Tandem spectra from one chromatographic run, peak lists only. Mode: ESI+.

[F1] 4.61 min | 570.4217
ions = {57.0707: 10, 74.0971: 100, 147.0050: 4, 156.0432: 4, 219.0606: 18, 368.8512: 4, 510.2682: 4, 511.9773: 6}

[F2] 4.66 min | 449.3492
ions = {57.0706: 7, 74.0970: 82, 217.8640: 12, 219.0773: 8, 254.0693: 5, 293.1864: 6, 302.1851: 5, 303.3339: 7, 376.2591: 100}

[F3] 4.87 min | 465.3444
ions = {57.0706: 58, 74.0970: 100, 102.0917: 3, 207.1128: 22, 217.7558: 2, 219.0475: 1, 219.0674: 1, 224.1393: 12, 290.1873: 4, 303.3215: 1, 308.1635: 2, 308.1968: 92, 374.1888: 2, 374.2439: 52, 392.1950: 2, 392.2544: 57}

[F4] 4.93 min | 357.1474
ions = {53.0417: 4, 95.1137: 4, 100.9020: 4, 214.9958: 4, 219.0605: 14, 303.3181: 5, 347.1147: 5, 357.1471: 100}

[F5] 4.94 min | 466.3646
ions = {57.0707: 3, 69.0704: 10, 74.0968: 4, 97.1012: 3, 126.1280: 4, 153.1213: 3, 194.1904: 100, 219.0570: 9, 307.2741: 78, 335.2685: 8, 466.3684: 7}

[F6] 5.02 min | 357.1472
ions = {60.0897: 7, 149.8369: 8, 303.3261: 20, 357.1471: 100}

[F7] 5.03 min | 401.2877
ions = {55.9205: 5, 97.9426: 4, 100.8531: 5, 120.0277: 5, 219.0713: 19, 312.2979: 14, 401.2864: 100}

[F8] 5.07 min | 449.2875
ions = {74.0970: 13, 81.0347: 1, 111.0420: 2, 127.0367: 2, 171.0631: 1, 174.8671: 1, 210.9476: 1, 217.8356: 6, 302.1855: 1, 303.3187: 2, 337.1628: 1, 376.2597: 12, 392.9302: 1, 403.1216: 1, 420.9572: 1, 449.2872: 100}

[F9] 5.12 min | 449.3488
ions = {57.0705: 9, 74.0970: 99, 98.0574: 6, 118.1483: 6, 193.8693: 7, 217.8361: 29, 261.0367: 6, 301.7192: 7, 303.3288: 10, 376.2593: 100}

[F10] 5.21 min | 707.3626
ions = {118.1473: 4, 219.0562: 6, 219.0818: 10, 303.3182: 5, 336.3585: 4, 380.4328: 3, 472.6717: 4, 587.4153: 27, 707.3599: 100}

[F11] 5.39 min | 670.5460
ions = {57.0706: 13, 74.0971: 100, 88.0965: 4, 148.0278: 5, 237.0780: 5, 303.3155: 12, 303.3504: 5, 364.2755: 5}

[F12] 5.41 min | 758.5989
ions = {57.0706: 11, 74.0970: 100, 89.0601: 4, 133.0868: 3, 136.1665: 3, 184.0738: 4, 217.0350: 10, 217.0614: 13, 242.0536: 3, 256.0833: 3, 303.3180: 5, 303.3517: 3, 712.5166: 4}

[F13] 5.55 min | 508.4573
ions = {57.0707: 6, 69.0706: 7, 74.0970: 100, 130.1637: 6, 148.1456: 6, 180.1745: 12, 194.1906: 13, 219.0728: 23, 255.8203: 5, 292.9568: 6, 293.2575: 33}

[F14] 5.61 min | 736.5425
ions = {57.0706: 13, 74.0970: 100, 327.0781: 2, 383.1404: 4, 439.2030: 7, 495.2658: 10, 551.3282: 5, 607.3914: 4, 663.4556: 1}

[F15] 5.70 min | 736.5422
ions = {57.0706: 15, 74.0970: 100, 327.0780: 2, 383.1401: 5, 439.2031: 8, 495.2658: 12, 551.3291: 5, 607.3900: 3}

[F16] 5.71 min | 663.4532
ions = {55.0279: 3, 55.0313: 2, 57.0706: 20, 147.1171: 2, 251.0471: 3, 303.3243: 1, 307.1089: 1, 327.0779: 35, 383.1407: 47, 439.2032: 62, 495.2658: 100, 551.3285: 38, 607.3903: 8}

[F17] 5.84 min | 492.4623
ions = {57.0705: 11, 74.0970: 100, 164.8304: 4, 303.3239: 13}

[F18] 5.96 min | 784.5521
ions = {57.0706: 12, 74.0970: 100, 105.8713: 2, 217.0903: 15, 303.3423: 3, 354.7094: 2, 476.5581: 2, 700.4496: 2}

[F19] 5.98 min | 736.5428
ions = {57.0706: 14, 74.0970: 100, 216.8655: 4, 303.3157: 1, 327.0785: 2, 383.1418: 3, 439.2027: 6, 495.2661: 11, 551.3287: 9, 607.3888: 6, 663.4537: 3}

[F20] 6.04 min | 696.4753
ions = {57.0706: 11, 74.0971: 100, 219.0680: 18, 328.0653: 6, 334.3596: 6, 576.8764: 6}

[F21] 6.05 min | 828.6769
ions = {59.9155: 5, 71.0558: 5, 74.0970: 100, 216.9772: 46, 303.3272: 12, 370.4543: 6, 695.8783: 7, 706.8107: 7}

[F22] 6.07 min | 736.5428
ions = {57.0706: 12, 74.0970: 100, 303.3196: 2, 327.0780: 2, 383.1397: 4, 439.2035: 7, 495.1942: 1, 495.2664: 12, 502.3994: 1, 551.3275: 9, 607.3898: 5, 663.4534: 2}

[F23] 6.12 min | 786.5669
ions = {57.0707: 17, 74.0970: 100, 303.3219: 16, 544.2303: 4, 548.7326: 4, 775.9435: 4}

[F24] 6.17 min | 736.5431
ions = {57.0706: 13, 74.0970: 100, 303.3282: 3, 327.0775: 1, 383.1411: 5, 439.2023: 6, 495.2661: 10, 551.3301: 4, 607.3876: 3}

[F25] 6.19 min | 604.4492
ions = {57.0706: 13, 74.0970: 100, 168.1138: 2, 219.0590: 8, 233.9340: 2, 251.0473: 9, 276.7978: 2, 307.1096: 7, 363.1735: 13, 419.2339: 4}

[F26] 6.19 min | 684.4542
ions = {57.0705: 18, 71.0861: 2, 74.0970: 100, 89.0601: 4, 145.8190: 1, 177.0623: 1, 198.9940: 2, 216.9099: 10, 303.3423: 3, 311.0819: 2, 367.1451: 3, 387.1141: 28, 443.1770: 39, 499.2396: 82, 555.3023: 30, 611.3625: 7}

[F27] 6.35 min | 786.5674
ions = {57.0705: 14, 69.0705: 5, 74.0971: 100, 79.0371: 4, 136.8219: 5, 159.0417: 4, 217.2427: 14, 217.2664: 15, 268.2740: 4, 303.3304: 11, 388.2297: 5, 569.4923: 4, 616.3630: 4, 637.9536: 5}

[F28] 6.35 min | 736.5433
ions = {57.0706: 12, 74.0970: 100, 303.3157: 2, 303.3504: 1, 327.0780: 2, 383.1410: 4, 439.2033: 6, 495.2653: 11, 551.3276: 4, 607.3884: 4, 663.4487: 1}

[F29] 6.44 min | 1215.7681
ions = {135.0812: 5, 140.0192: 5, 177.9636: 5, 219.0680: 16, 219.1746: 30, 236.9152: 5, 279.7645: 5, 303.3161: 6, 682.4005: 5, 718.7469: 5, 1215.7672: 100}

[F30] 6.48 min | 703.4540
ions = {50.0090: 5, 74.0969: 12, 86.8724: 5, 134.9700: 5, 134.9862: 8, 209.8904: 5, 226.0161: 6, 303.3245: 15, 645.6385: 6, 703.4515: 100}

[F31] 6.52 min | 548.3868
ions = {57.0706: 10, 66.9546: 2, 74.0970: 100, 94.9465: 2, 216.9787: 11, 217.0038: 3, 235.9456: 2, 278.9392: 2, 303.3276: 4, 544.8099: 2}

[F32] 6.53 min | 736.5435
ions = {57.0706: 12, 74.0970: 100, 303.3107: 1, 303.3431: 2, 327.0789: 2, 383.1400: 5, 439.2035: 6, 495.2654: 12, 551.3312: 6, 607.3895: 3}

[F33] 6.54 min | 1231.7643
ions = {117.9279: 6, 136.8590: 7, 140.1230: 5, 219.1738: 16, 303.3075: 7, 303.3425: 11, 545.2853: 5, 1231.7620: 100}

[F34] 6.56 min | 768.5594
ions = {57.0706: 19, 74.0971: 100, 209.0505: 7, 291.1356: 6, 303.3101: 7, 303.3434: 14, 308.8518: 9, 366.0928: 7}

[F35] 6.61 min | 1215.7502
ions = {86.0641: 4, 219.1243: 16, 219.1739: 19, 303.3521: 5, 356.0869: 5, 503.3289: 5, 1159.6943: 12, 1215.7562: 100}

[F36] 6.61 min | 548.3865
ions = {57.0706: 6, 74.0970: 100, 210.1846: 5, 217.1537: 5, 217.1893: 13, 303.3222: 11, 303.3553: 5, 343.4005: 4}

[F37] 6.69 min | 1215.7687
ions = {135.0819: 4, 219.0988: 9, 219.1746: 28, 628.7703: 2, 709.6908: 3, 894.9679: 3, 921.5826: 4, 937.5739: 10, 1000.3434: 3, 1215.7687: 100}

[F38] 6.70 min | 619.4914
ions = {50.0327: 5, 167.8592: 6, 167.9668: 5, 219.0549: 21, 281.2728: 6, 303.3254: 7, 321.2405: 30, 374.8369: 7, 484.8495: 5, 619.4932: 100}

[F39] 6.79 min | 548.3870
ions = {57.0707: 7, 69.0133: 6, 74.0970: 100, 123.9839: 6, 203.2088: 7, 210.1863: 14, 217.1914: 32, 303.3422: 11}

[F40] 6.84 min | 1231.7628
ions = {93.1045: 5, 182.0853: 6, 219.0593: 16, 219.1743: 11, 303.3208: 6, 366.7943: 6, 1231.7631: 100}

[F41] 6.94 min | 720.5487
ions = {57.0706: 12, 71.0633: 6, 74.0971: 58, 118.0392: 6, 219.0479: 22, 258.9799: 6, 303.3368: 9, 333.8269: 5, 366.0803: 7, 412.8524: 6, 423.2077: 15, 451.6584: 6, 479.2691: 42, 535.3343: 100, 591.3978: 46, 647.4578: 27}

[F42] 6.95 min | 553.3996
ions = {62.9823: 7, 77.9692: 3, 144.0159: 21, 216.9797: 13, 217.0068: 10, 238.8276: 3, 303.3160: 5, 303.3487: 4, 472.3543: 3, 553.3999: 100}

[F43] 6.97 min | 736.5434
ions = {57.0705: 12, 74.0970: 100, 100.8847: 1, 296.8989: 1, 303.3257: 4, 327.0788: 4, 383.1419: 6, 439.2023: 8, 495.2672: 10, 551.3301: 8, 607.3898: 4, 663.4490: 1, 691.7012: 1}

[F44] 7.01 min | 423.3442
ions = {62.9373: 5, 146.9739: 7, 159.0985: 6, 218.0946: 17, 218.1263: 7, 303.3402: 9, 308.3400: 7, 423.3433: 100}

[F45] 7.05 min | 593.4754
ions = {219.0460: 12, 219.0708: 9, 230.7778: 5, 303.3441: 6, 309.3250: 20, 310.3103: 100, 327.3369: 13, 593.4764: 66}

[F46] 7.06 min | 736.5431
ions = {57.0705: 13, 74.0970: 100, 235.2123: 1, 327.0782: 3, 383.1401: 5, 439.2042: 8, 485.3426: 1, 495.2661: 11, 551.3264: 6, 607.3889: 4, 676.3962: 1}

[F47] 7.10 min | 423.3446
ions = {77.0018: 5, 105.9555: 5, 216.9890: 42, 296.8441: 6, 303.3077: 6, 303.3411: 11, 423.3448: 100}

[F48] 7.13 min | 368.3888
ions = {55.0549: 5, 57.0705: 35, 60.0815: 12, 69.0704: 12, 71.0861: 25, 81.1110: 5, 83.0858: 7, 85.1019: 10, 107.9927: 4, 116.1070: 39, 144.1388: 11, 168.0486: 5, 219.0453: 11, 303.3412: 7, 368.3873: 100}

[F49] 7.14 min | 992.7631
ions = {74.0969: 11, 216.8285: 12, 216.8560: 12, 283.2630: 100, 303.3360: 6, 388.1156: 3, 461.1930: 3}

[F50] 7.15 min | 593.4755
ions = {56.0118: 4, 57.0706: 4, 89.9559: 3, 240.2312: 4, 295.2234: 4, 299.2567: 7, 303.3258: 7, 309.3268: 20, 310.2707: 4, 310.3105: 100, 327.3362: 12, 362.7168: 4, 409.8906: 3, 529.9116: 4, 593.4760: 21}

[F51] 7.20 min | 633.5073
ions = {159.9372: 5, 209.0159: 7, 224.0009: 5, 263.8123: 6, 303.3406: 11, 321.2390: 11, 340.7957: 6, 517.1046: 5, 633.5112: 100}

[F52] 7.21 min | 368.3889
ions = {55.0547: 5, 57.0705: 29, 60.0814: 7, 69.0704: 4, 71.0862: 20, 85.1017: 13, 91.0057: 3, 109.1027: 3, 116.1072: 46, 144.1385: 3, 222.7532: 3, 224.9069: 3, 303.3249: 8, 368.3875: 100}

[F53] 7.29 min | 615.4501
ions = {69.0703: 9, 218.1832: 10, 219.0567: 24, 239.9791: 10, 303.3301: 12, 334.9479: 9, 513.5378: 9, 531.4189: 100, 615.4471: 65}

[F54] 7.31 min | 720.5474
ions = {57.0706: 14, 74.0970: 77, 302.7564: 5, 303.3436: 19, 336.7006: 6, 385.2271: 6, 423.2084: 11, 479.2708: 29, 535.3332: 100, 591.3959: 34, 647.4583: 8, 720.5476: 20}

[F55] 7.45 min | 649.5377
ions = {69.9694: 5, 107.1441: 5, 124.0209: 5, 135.0031: 6, 219.0467: 11, 219.0669: 11, 303.3259: 9, 561.4532: 5, 562.1497: 5, 649.5389: 100}

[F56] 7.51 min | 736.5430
ions = {57.0705: 12, 74.0970: 100, 83.0180: 1, 180.1553: 1, 216.8773: 6, 216.9031: 5, 262.0498: 1, 265.1030: 1, 303.3242: 3, 327.0791: 3, 383.1395: 5, 398.3456: 2, 439.2010: 6, 495.2650: 11, 551.3267: 5, 607.3847: 3, 663.4489: 2}

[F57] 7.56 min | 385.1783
ions = {73.0289: 30, 165.0489: 4, 168.9465: 5, 174.0762: 42, 303.3215: 8, 311.0364: 5, 317.1345: 21, 385.1785: 100}

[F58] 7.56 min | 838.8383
ions = {90.9771: 46, 158.9641: 47, 226.9514: 100, 294.9390: 5, 362.9261: 17, 430.9142: 5}

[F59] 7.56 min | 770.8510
ions = {90.9771: 55, 158.9641: 51, 226.9514: 100, 294.9387: 4, 362.9265: 9, 430.9138: 1}

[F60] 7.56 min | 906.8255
ions = {90.9771: 31, 158.9640: 39, 219.0607: 2, 226.9513: 100, 294.9382: 5, 362.9263: 21, 430.9142: 8}

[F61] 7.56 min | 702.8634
ions = {53.0024: 2, 90.9771: 49, 158.9640: 47, 216.8342: 18, 226.9515: 100, 294.9383: 3, 303.3294: 7, 351.0850: 3, 362.9213: 5, 431.0500: 2, 585.9302: 2}

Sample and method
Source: Staphylococcus
Instrument: Q Exactive HF
Preparation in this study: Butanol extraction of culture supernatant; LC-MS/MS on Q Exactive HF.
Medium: TSB
Project: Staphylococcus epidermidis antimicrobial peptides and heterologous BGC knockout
